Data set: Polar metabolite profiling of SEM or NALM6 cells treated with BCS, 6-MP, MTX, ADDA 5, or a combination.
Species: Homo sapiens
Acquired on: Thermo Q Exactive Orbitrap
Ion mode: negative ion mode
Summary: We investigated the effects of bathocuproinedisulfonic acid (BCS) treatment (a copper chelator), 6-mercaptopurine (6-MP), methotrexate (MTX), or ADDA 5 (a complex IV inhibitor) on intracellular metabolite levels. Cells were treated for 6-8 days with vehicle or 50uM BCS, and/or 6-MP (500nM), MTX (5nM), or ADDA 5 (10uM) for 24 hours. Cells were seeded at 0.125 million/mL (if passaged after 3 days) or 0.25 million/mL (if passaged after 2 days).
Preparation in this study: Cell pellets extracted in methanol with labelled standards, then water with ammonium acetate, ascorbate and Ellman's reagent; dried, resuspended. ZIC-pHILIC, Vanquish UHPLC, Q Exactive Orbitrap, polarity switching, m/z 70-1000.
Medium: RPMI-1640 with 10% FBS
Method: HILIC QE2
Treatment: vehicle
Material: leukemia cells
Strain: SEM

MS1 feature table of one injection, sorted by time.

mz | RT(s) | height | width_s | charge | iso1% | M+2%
374.073 | 572 | 1.3e5 | 4 | - | - | -
393.048 | 573 | 1.8e6 | 9 | 1 | 17 | 3
183.030 | 573 | 4.3e5 | 7 | - | - | -
201.022 | 573 | 4.2e5 | 18 | - | - | -
135.058 | 573 | 3.8e5 | 15 | - | - | -
170.011 | 573 | 2.8e5 | 16 | - | - | -
122.026 | 573 | 2.5e5 | 19 | - | - | -
465.068 | 573 | 2.2e5 | 7 | - | - | -
242.176 | 573 | 2.1e5 | 7 | - | - | -
81.046 | 573 | 1.9e5 | 44 | - | - | -
505.065 | 573 | 1.4e5 | 22 | - | - | -
318.047 | 573 | 1.4e5 | 13 | - | - | -
431.093 | 573 | 1.4e5 | 4 | - | - | -
362.040 | 573 | 1.4e5 | 4 | - | - | -
353.072 | 573 | 1.3e5 | 4 | - | - | -
507.080 | 574 | 1.3e5 | 19 | - | - | -
368.055 | 574 | 2.2e6 | 16 | 1 | 23 | -
321.046 | 574 | 1.3e6 | 26 | 1 | 15 | -
80.965 | 574 | 9.6e5 | 12 | - | - | -
376.041 | 574 | 9.5e5 | 13 | 1 | 25 | -
573.032 | 574 | 9.3e5 | 14 | - | - | -
392.052 | 574 | 5.4e5 | 10 | - | - | -
389.034 | 574 | 4.2e5 | 8 | - | - | -
327.034 | 574 | 3.7e5 | 12 | 1 | 11 | -
489.069 | 574 | 3.6e5 | 12 | - | - | -
187.026 | 574 | 2.4e5 | 15 | - | - | -
226.018 | 574 | 2.1e5 | 4 | - | - | -
389.084 | 574 | 1.9e5 | 13 | - | - | -
460.078 | 574 | 1.9e5 | 12 | - | - | -
127.999 | 574 | 1.8e5 | 10 | - | - | -
393.067 | 574 | 1.5e5 | 10 | - | - | -
236.998 | 574 | 1.4e5 | 32 | - | - | -
289.028 | 574 | 1.4e5 | 6 | - | - | -
523.075 | 574 | 1.4e5 | 7 | - | - | -
349.078 | 574 | 1.3e5 | 12 | - | - | -
377.073 | 574 | 1.3e5 | 26 | - | - | -
291.036 | 574 | 1.3e5 | 10 | - | - | -
130.024 | 576 | 1.1e6 | 21 | 1 | 15 | -
534.123 | 576 | 9.6e5 | 15 | 1 | 23 | -
75.009 | 576 | 9.2e5 | 35 | - | - | -
249.062 | 576 | 4.2e5 | 11 | - | - | -
287.041 | 576 | 3.9e5 | 15 | 1 | 8 | -
141.021 | 576 | 3.6e5 | 19 | - | - | -
317.032 | 576 | 3.6e5 | 15 | - | - | -
319.078 | 576 | 3.3e5 | 18 | 1 | 22 | -
295.067 | 576 | 2.9e5 | 6 | - | - | -
338.073 | 576 | 2.8e5 | 14 | - | - | -
344.048 | 576 | 2.0e5 | 6 | - | - | -
230.067 | 576 | 1.9e5 | 4 | - | - | -
248.050 | 576 | 1.8e5 | 9 | - | - | -
390.998 | 576 | 1.6e5 | 10 | - | - | -
235.122 | 576 | 1.4e5 | 4 | - | - | -
237.125 | 576 | 1.4e5 | 4 | - | - | -
290.052 | 576 | 1.4e5 | 12 | - | - | -
344.060 | 577 | 6.1e5 | 12 | - | - | -
96.969 | 577 | 1.9e6 | 6 | - | - | -
112.990 | 577 | 6.4e5 | 9 | - | - | -
408.059 | 577 | 3.7e5 | 13 | 1 | 21 | -
574.035 | 577 | 2.4e5 | 15 | - | - | -
407.084 | 577 | 2.0e5 | 30 | - | - | -
321.083 | 577 | 1.6e5 | 38 | - | - | -
333.047 | 577 | 1.4e5 | 16 | - | - | -
100.012 | 577 | 1.3e5 | 9 | - | - | -
104.036 | 579 | 8.3e5 | 16 | - | - | -
175.089 | 579 | 8.0e5 | 6 | - | - | -
74.025 | 579 | 6.3e5 | 28 | - | - | -
219.176 | 579 | 3.1e5 | 40 | - | - | -
137.037 | 579 | 2.7e5 | 37 | - | - | -
276.073 | 579 | 2.7e5 | 18 | - | - | -
118.016 | 579 | 2.1e5 | 18 | - | - | -
893.225 | 579 | 1.5e5 | 12 | - | - | -
259.057 | 579 | 1.3e5 | 12 | - | - | -
550.118 | 580 | 7.1e5 | 16 | - | - | -
152.061 | 580 | 1.6e6 | 12 | - | - | -
168.029 | 580 | 1.1e6 | 12 | - | - | -
78.959 | 580 | 1.0e6 | 6 | - | - | -
71.014 | 580 | 9.8e5 | 16 | - | - | -
589.026 | 580 | 4.3e5 | 15 | 1 | 30 | -
349.042 | 580 | 4.0e5 | 35 | - | - | -
121.031 | 580 | 3.8e5 | 485 | - | - | -
315.081 | 580 | 3.8e5 | 9 | - | - | -
353.009 | 580 | 3.4e5 | 15 | - | - | -
208.047 | 580 | 3.4e5 | 15 | - | - | -
333.068 | 580 | 2.1e5 | 34 | - | - | -
172.026 | 580 | 1.9e5 | 22 | - | - | -
251.041 | 580 | 1.7e5 | 21 | - | - | -
333.028 | 580 | 1.3e5 | 16 | - | - | -
169.993 | 582 | 1.5e6 | 37 | - | - | -
214.049 | 582 | 1.1e6 | 12 | - | - | -
262.018 | 582 | 4.5e5 | 15 | 1 | 24 | -
580.065 | 582 | 3.5e5 | 10 | 1 | 24 | -
358.091 | 582 | 3.5e5 | 11 | - | - | -
291.008 | 582 | 2.6e5 | 13 | - | - | -
229.036 | 582 | 2.2e5 | 10 | - | - | -
568.130 | 582 | 2.0e5 | 16 | - | - | -
505.144 | 582 | 2.0e5 | 10 | - | - | -
322.078 | 582 | 1.9e5 | 44 | - | - | -
717.192 | 582 | 1.8e5 | 10 | - | - | -
278.999 | 582 | 1.6e5 | 16 | - | - | -
551.121 | 582 | 1.5e5 | 14 | - | - | -
396.999 | 583 | 1.8e6 | 15 | - | - | -
329.112 | 583 | 4.8e5 | 9 | - | - | -
405.068 | 583 | 3.9e5 | 26 | - | - | -
122.987 | 583 | 6.5e5 | 15 | - | - | -
146.093 | 583 | 3.1e5 | 12 | - | - | -
337.041 | 583 | 2.8e5 | 25 | - | - | -
125.026 | 583 | 2.7e5 | 40 | - | - | -
136.042 | 583 | 2.6e5 | 16 | - | - | -
218.036 | 583 | 2.2e5 | 13 | - | - | -
116.037 | 583 | 1.5e5 | 38 | - | - | -
549.134 | 583 | 1.4e5 | 12 | - | - | -
175.018 | 585 | 1.2e6 | 13 | - | - | -
154.016 | 585 | 4.2e5 | 26 | - | - | -
206.031 | 585 | 3.5e5 | 28 | - | - | -
398.002 | 585 | 3.0e5 | 14 | - | - | -
311.015 | 585 | 2.5e5 | 12 | - | - | -
165.020 | 585 | 2.4e5 | 40 | - | - | -
242.080 | 585 | 1.6e5 | 8 | - | - | -
248.041 | 585 | 1.6e5 | 19 | - | - | -
168.044 | 586 | 1.2e6 | 18 | - | - | -
294.083 | 586 | 7.4e5 | 18 | - | - | -
134.049 | 586 | 4.6e5 | 15 | - | - | -
152.013 | 586 | 3.3e5 | 16 | - | - | -
280.036 | 586 | 2.2e5 | 9 | - | - | -
218.068 | 586 | 1.9e5 | 10 | - | - | -
216.052 | 586 | 1.7e5 | 10 | - | - | -
185.010 | 586 | 1.7e5 | 20 | - | - | -
201.052 | 586 | 1.7e5 | 16 | - | - | -
197.008 | 586 | 1.3e5 | 12 | - | - | -
366.068 | 588 | 8.2e5 | 18 | - | - | -
130.052 | 588 | 4.4e5 | 13 | - | - | -
95.962 | 588 | 3.0e5 | 19 | - | - | -
190.073 | 588 | 2.3e5 | 18 | - | - | -
245.063 | 588 | 1.7e5 | 15 | - | - | -
83.025 | 588 | 1.7e5 | 45 | - | - | -
96.009 | 588 | 1.6e5 | 25 | - | - | -
339.959 | 589 | 1.2e6 | 19 | - | - | -
175.019 | 589 | 9.6e5 | 9 | - | - | -
124.000 | 589 | 7.7e5 | 21 | - | - | -
293.176 | 589 | 1.7e5 | 41 | - | - | -
248.969 | 589 | 1.5e5 | 18 | - | - | -
227.202 | 589 | 1.5e5 | 13 | - | - | -
131.025 | 589 | 1.3e5 | 6 | - | - | -
137.042 | 591 | 1.3e6 | 12 | - | - | -
175.089 | 591 | 4.4e5 | 9 | - | - | -
327.047 | 591 | 2.3e5 | 16 | - | - | -
123.058 | 591 | 1.8e5 | 32 | - | - | -
363.057 | 591 | 1.7e5 | 18 | - | - | -
352.089 | 591 | 1.6e5 | 16 | - | - | -
156.031 | 591 | 1.5e5 | 16 | - | - | -
154.013 | 591 | 1.5e5 | 7 | - | - | -
189.005 | 591 | 1.3e5 | 18 | - | - | -
340.963 | 592 | 1.5e5 | 20 | - | - | -
118.052 | 592 | 5.8e5 | 12 | - | - | -
88.040 | 592 | 5.5e5 | 12 | - | - | -
259.985 | 592 | 4.0e5 | 6 | - | - | -
364.991 | 592 | 3.8e5 | 13 | - | - | -
144.032 | 592 | 3.1e5 | 31 | - | - | -
262.076 | 592 | 2.6e5 | 12 | - | - | -
162.042 | 592 | 2.6e5 | 19 | - | - | -
102.020 | 592 | 2.6e5 | 35 | - | - | -
151.052 | 592 | 2.1e5 | 29 | - | - | -
477.070 | 592 | 1.9e5 | 37 | - | - | -
361.022 | 592 | 1.9e5 | 13 | - | - | -
862.158 | 592 | 1.6e5 | 7 | - | - | -
367.071 | 592 | 1.5e5 | 15 | - | - | -
163.075 | 592 | 1.5e5 | 28 | - | - | -
150.045 | 592 | 1.5e5 | 9 | - | - | -
229.959 | 592 | 1.5e5 | 15 | - | - | -
140.967 | 592 | 1.4e5 | 20 | - | - | -
614.145 | 592 | 1.4e5 | 20 | - | - | -
319.048 | 592 | 1.3e5 | 27 | - | - | -
320.063 | 593 | 1.7e6 | 31 | 1 | 14 | -
335.062 | 593 | 7.0e5 | 17 | - | - | -
300.049 | 593 | 3.3e5 | 13 | - | - | -
686.124 | 594 | 6.7e5 | 13 | 1 | 33 | 12
251.024 | 594 | 2.3e5 | 12 | - | - | -
181.063 | 594 | 1.7e5 | 13 | - | - | -
689.128 | 594 | 1.5e5 | 12 | 1 | 39 | -
260.071 | 594 | 1.3e5 | 12 | - | - | -
198.991 | 595 | 2.0e6 | 28 | - | - | -
257.981 | 595 | 1.9e6 | 6 | 1 | 15 | 11
124.000 | 595 | 1.4e6 | 18 | - | - | -
114.021 | 595 | 6.5e5 | 18 | - | - | -
76.970 | 595 | 3.9e5 | 96 | - | - | -
160.026 | 595 | 2.8e5 | 31 | - | - | -
197.058 | 595 | 2.7e5 | 13 | - | - | -
108.005 | 595 | 2.6e5 | 20 | - | - | -
229.987 | 595 | 2.1e5 | 7 | - | - | -
122.992 | 595 | 2.1e5 | 42 | - | - | -
226.084 | 595 | 2.1e5 | 10 | - | - | -
286.050 | 595 | 2.0e5 | 10 | - | - | -
276.987 | 595 | 1.7e5 | 6 | - | - | -
121.042 | 595 | 1.4e5 | 9 | - | - | -
138.003 | 595 | 1.3e5 | 18 | - | - | -
199.983 | 596 | 1.1e6 | 29 | 1 | 12 | -
525.037 | 596 | 3.5e5 | 13 | - | - | -
362.054 | 596 | 2.4e5 | 7 | - | - | -
179.047 | 596 | 2.3e5 | 12 | - | - | -
558.066 | 596 | 1.4e5 | 12 | 1 | 15 | -
142.052 | 596 | 1.4e5 | 16 | - | - | -
153.068 | 596 | 1.3e5 | 13 | - | - | -
979.134 | 596 | 1.3e5 | 10 | - | - | -
334.126 | 596 | 1.3e5 | 9 | - | - | -
126.021 | 598 | 3.7e5 | 31 | - | - | -
263.041 | 598 | 3.3e5 | 29 | - | - | -
374.086 | 598 | 3.1e5 | 40 | 1 | 17 | -
247.094 | 598 | 3.1e5 | 15 | - | - | -
453.089 | 598 | 2.8e5 | 16 | - | - | -
308.069 | 598 | 2.4e5 | 12 | 1 | 8 | -
199.992 | 598 | 2.0e5 | 22 | - | - | -
199.171 | 598 | 1.9e5 | 38 | - | - | -
93.035 | 598 | 1.7e5 | 47 | - | - | -
153.993 | 598 | 1.5e5 | 15 | - | - | -
291.083 | 599 | 9.6e5 | 13 | - | - | -
259.057 | 599 | 5.7e5 | 15 | - | - | -
189.053 | 599 | 3.2e5 | 29 | - | - | -
124.042 | 599 | 2.3e5 | 23 | - | - | -
155.036 | 599 | 2.3e5 | 16 | - | - | -
284.268 | 599 | 1.9e5 | 19 | - | - | -
352.997 | 599 | 1.6e5 | 11 | - | - | -
319.031 | 601 | 5.8e5 | 13 | - | - | -
413.067 | 601 | 5.7e5 | 22 | - | - | -
136.042 | 601 | 3.3e5 | 31 | - | - | -
289.020 | 601 | 3.0e5 | 18 | - | - | -
166.055 | 601 | 1.9e5 | 31 | - | - | -
152.036 | 601 | 1.8e5 | 29 | - | - | -
341.045 | 601 | 1.6e5 | 8 | - | - | -
364.069 | 602 | 2.9e5 | 12 | 1 | 26 | -
89.024 | 602 | 2.2e6 | 19 | - | - | -
275.041 | 602 | 1.3e6 | 20 | - | - | -
71.014 | 602 | 1.1e6 | 10 | - | - | -
199.026 | 602 | 3.8e5 | 20 | - | - | -
138.987 | 602 | 3.5e5 | 6 | - | - | -
213.002 | 602 | 3.1e5 | 16 | - | - | -
446.034 | 602 | 2.9e5 | 10 | - | - | -
248.078 | 602 | 2.6e5 | 12 | - | - | -
193.063 | 602 | 2.5e5 | 12 | - | - | -
109.042 | 602 | 2.2e5 | 50 | - | - | -
232.047 | 602 | 2.0e5 | 19 | - | - | -
110.992 | 602 | 1.9e5 | 31 | - | - | -
175.038 | 602 | 1.9e5 | 13 | - | - | -
154.052 | 602 | 1.7e5 | 23 | - | - | -
396.971 | 602 | 1.7e5 | 6 | - | - | -
229.987 | 602 | 1.7e5 | 4 | - | - | -
212.057 | 602 | 1.5e5 | 18 | - | - | -
433.071 | 602 | 1.3e5 | 15 | - | - | -
234.026 | 602 | 1.3e5 | 8 | - | - | -
363.034 | 604 | 4.7e5 | 13 | 1 | 17 | -
382.080 | 604 | 2.6e5 | 15 | - | - | -
335.043 | 604 | 2.1e5 | 16 | - | - | -
260.993 | 604 | 2.0e5 | 6 | - | - | -
414.069 | 604 | 1.7e5 | 15 | - | - | -
196.062 | 604 | 1.5e5 | 16 | - | - | -
142.016 | 604 | 1.3e5 | 7 | - | - | -
365.084 | 605 | 3.0e5 | 12 | 1 | 8 | -
191.011 | 605 | 2.9e5 | 12 | - | - | -
458.040 | 605 | 2.7e5 | 15 | - | - | -
130.024 | 607 | 2.2e6 | 4 | - | - | -
249.062 | 607 | 4.1e5 | 16 | 1 | 4 | -
457.056 | 607 | 2.9e5 | 20 | - | - | -
428.028 | 607 | 1.8e5 | 10 | - | - | -
276.044 | 607 | 1.7e5 | 18 | - | - | -
369.004 | 607 | 1.6e5 | 13 | - | - | -
447.992 | 607 | 1.5e5 | 10 | - | - | -
353.073 | 607 | 1.3e5 | 11 | - | - | -
529.084 | 607 | 1.3e5 | 32 | - | - | -
274.057 | 608 | 8.7e5 | 23 | 1 | 14 | -
147.024 | 608 | 4.5e5 | 19 | - | - | -
191.010 | 610 | 5.4e5 | 16 | - | - | -
146.984 | 610 | 2.9e5 | 9 | - | - | -
267.072 | 610 | 2.6e5 | 15 | - | - | -
190.950 | 610 | 2.2e5 | 9 | - | - | -
323.029 | 610 | 1.5e5 | 13 | - | - | -
362.042 | 610 | 1.3e5 | 26 | - | - | -
218.031 | 611 | 5.6e5 | 41 | - | - | -
128.000 | 611 | 5.0e5 | 48 | - | - | -
129.058 | 611 | 2.2e5 | 6 | - | - | -
346.056 | 611 | 2.0e5 | 18 | - | - | -
585.128 | 611 | 1.4e5 | 13 | - | - | -
339.057 | 613 | 7.0e5 | 20 | 1 | 19 | 14
129.016 | 613 | 5.1e5 | 9 | - | - | -
98.025 | 613 | 3.3e5 | 191 | - | - | -
481.040 | 613 | 2.6e5 | 8 | 2 | 41 | -
186.954 | 613 | 2.3e5 | 19 | - | - | -
136.034 | 613 | 1.7e5 | 44 | - | - | -
399.042 | 613 | 1.7e5 | 4 | - | - | -
380.048 | 613 | 1.5e5 | 4 | - | - | -
381.543 | 614 | 1.8e5 | 15 | - | - | -
302.534 | 614 | 1.5e6 | 12 | 1 | 9 | -
566.114 | 614 | 4.2e5 | 27 | - | - | -
146.983 | 614 | 3.4e5 | 10 | - | - | -
152.036 | 614 | 2.0e5 | 6 | - | - | -
95.980 | 614 | 1.8e5 | 42 | - | - | -
820.087 | 614 | 1.6e5 | 12 | - | - | -
216.020 | 614 | 1.6e5 | 12 | - | - | -
318.095 | 614 | 1.6e5 | 13 | - | - | -
563.070 | 614 | 1.6e5 | 10 | - | - | -
423.114 | 614 | 1.3e5 | 6 | - | - | -
628.058 | 615 | 1.5e5 | 13 | - | - | -
428.949 | 615 | 6.2e5 | 22 | - | - | -
613.142 | 615 | 3.1e5 | 10 | - | - | -
299.039 | 615 | 3.1e5 | 18 | - | - | -
167.046 | 615 | 2.6e5 | 16 | - | - | -
232.946 | 615 | 1.6e5 | 9 | - | - | -
365.036 | 615 | 1.5e5 | 4 | - | - | -
398.058 | 615 | 1.5e5 | 16 | - | - | -
113.015 | 615 | 1.4e5 | 19 | - | - | -
548.110 | 615 | 1.4e5 | 15 | - | - | -
317.050 | 617 | 1.5e5 | 23 | - | - | -
411.048 | 617 | 1.1e6 | 19 | - | - | -
191.028 | 617 | 6.0e5 | 19 | - | - | -
161.010 | 617 | 5.9e5 | 29 | - | - | -
208.047 | 617 | 5.7e5 | 20 | - | - | -
584.125 | 617 | 5.1e5 | 20 | - | - | -
89.013 | 617 | 4.7e5 | 18 | - | - | -
303.036 | 617 | 4.6e5 | 17 | 2 | 29 | -
382.966 | 617 | 3.9e5 | 26 | - | - | -
347.043 | 617 | 3.8e5 | 16 | - | - | -
502.981 | 617 | 3.1e5 | 20 | 1 | 29 | -
217.036 | 617 | 3.0e5 | 63 | - | - | -
361.018 | 617 | 1.9e5 | 11 | - | - | -
447.089 | 617 | 1.7e5 | 4 | - | - | -
636.046 | 617 | 1.5e5 | 13 | - | - | -
306.055 | 617 | 1.5e5 | 4 | - | - | -
586.993 | 617 | 1.5e5 | 19 | - | - | -
309.083 | 617 | 1.3e5 | 6 | - | - | -
420.072 | 618 | 2.2e6 | 16 | - | - | -
384.050 | 618 | 1.9e6 | 17 | - | - | -
112.014 | 618 | 1.4e6 | 19 | - | - | -
129.016 | 618 | 7.5e5 | 6 | - | - | -
403.062 | 618 | 7.4e5 | 16 | 1 | 20 | -
86.001 | 618 | 4.2e5 | 16 | - | - | -
520.991 | 618 | 3.4e5 | 19 | - | - | -
602.135 | 618 | 3.0e5 | 13 | - | - | -
174.014 | 618 | 2.5e5 | 23 | - | - | -
301.018 | 618 | 2.0e5 | 19 | - | - | -
619.083 | 618 | 1.7e5 | 15 | - | - | -
149.038 | 618 | 1.7e5 | 10 | - | - | -
209.111 | 618 | 1.4e5 | 12 | - | - | -
567.118 | 618 | 1.3e5 | 14 | - | - | -
617.032 | 620 | 8.5e5 | 15 | 1 | 26 | -
392.036 | 620 | 1.9e6 | 22 | 1 | 20 | -
443.014 | 620 | 1.2e6 | 20 | 1 | 16 | -
429.059 | 620 | 7.5e5 | 19 | - | - | -
635.043 | 620 | 4.5e5 | 14 | - | - | -
343.017 | 620 | 2.4e5 | 11 | - | - | -
426.007 | 620 | 2.1e5 | 20 | - | - | -
600.023 | 620 | 2.0e5 | 12 | - | - | -
193.036 | 620 | 1.9e5 | 22 | - | - | -
233.007 | 620 | 1.4e5 | 10 | - | - | -
375.068 | 621 | 1.4e5 | 15 | - | - | -
341.073 | 621 | 1.2e6 | 20 | 1 | 20 | 3
441.050 | 621 | 8.9e5 | 18 | - | - | -
103.004 | 621 | 7.2e5 | 34 | - | - | -
217.017 | 621 | 6.8e5 | 22 | - | - | -
281.028 | 621 | 6.1e5 | 20 | - | - | -
385.052 | 621 | 4.8e5 | 16 | - | - | -
601.071 | 621 | 3.4e5 | 16 | - | - | -
512.090 | 621 | 3.3e5 | 19 | 1 | 31 | -
263.017 | 621 | 2.7e5 | 18 | - | - | -
653.053 | 621 | 2.3e5 | 10 | 1 | 13 | -
461.024 | 621 | 2.3e5 | 21 | - | - | -
317.063 | 621 | 1.7e5 | 6 | - | - | -
539.001 | 621 | 1.5e5 | 18 | - | - | -
245.007 | 621 | 1.4e5 | 7 | - | - | -
422.076 | 621 | 1.4e5 | 4 | - | - | -
338.976 | 621 | 1.4e5 | 22 | - | - | -
439.013 | 621 | 1.3e5 | 9 | - | - | -
377.034 | 621 | 1.3e5 | 16 | - | - | -
425.003 | 622 | 1.3e6 | 20 | - | - | -
423.040 | 622 | 1.1e6 | 19 | - | - | -
599.020 | 622 | 5.7e5 | 13 | - | - | -
131.000 | 623 | 1.6e6 | 23 | - | - | -
183.972 | 623 | 1.4e6 | 23 | - | - | -
73.029 | 623 | 8.8e5 | 20 | - | - | -
251.018 | 623 | 3.5e5 | 19 | - | - | -
530.100 | 623 | 3.3e5 | 15 | - | - | -
126.021 | 623 | 2.5e5 | 46 | - | - | -
169.015 | 623 | 2.5e5 | 9 | - | - | -
113.007 | 623 | 2.4e5 | 20 | - | - | -
341.975 | 623 | 2.0e5 | 15 | - | - | -
311.982 | 623 | 1.5e5 | 15 | - | - | -
423.079 | 623 | 1.4e5 | 18 | - | - | -
231.051 | 623 | 1.3e5 | 12 | - | - | -
412.051 | 623 | 1.3e5 | 19 | - | - | -
343.029 | 624 | 6.2e5 | 19 | - | - | -
294.083 | 624 | 1.5e6 | 26 | 1 | 13 | -
147.037 | 624 | 1.1e6 | 22 | - | - | -
227.961 | 624 | 1.1e6 | 22 | - | - | -
152.982 | 624 | 9.2e5 | 29 | - | - | -
129.026 | 624 | 7.7e5 | 15 | - | - | -
405.029 | 624 | 7.5e5 | 18 | - | - | -
421.073 | 624 | 6.4e5 | 17 | - | - | -
146.985 | 624 | 5.0e5 | 13 | - | - | -
382.063 | 624 | 4.7e5 | 3 | 1 | 27 | -
465.089 | 624 | 4.4e5 | 22 | - | - | -
361.039 | 624 | 4.4e5 | 19 | - | - | -
365.054 | 624 | 4.0e5 | 24 | - | - | -
128.982 | 624 | 3.9e5 | 6 | - | - | -
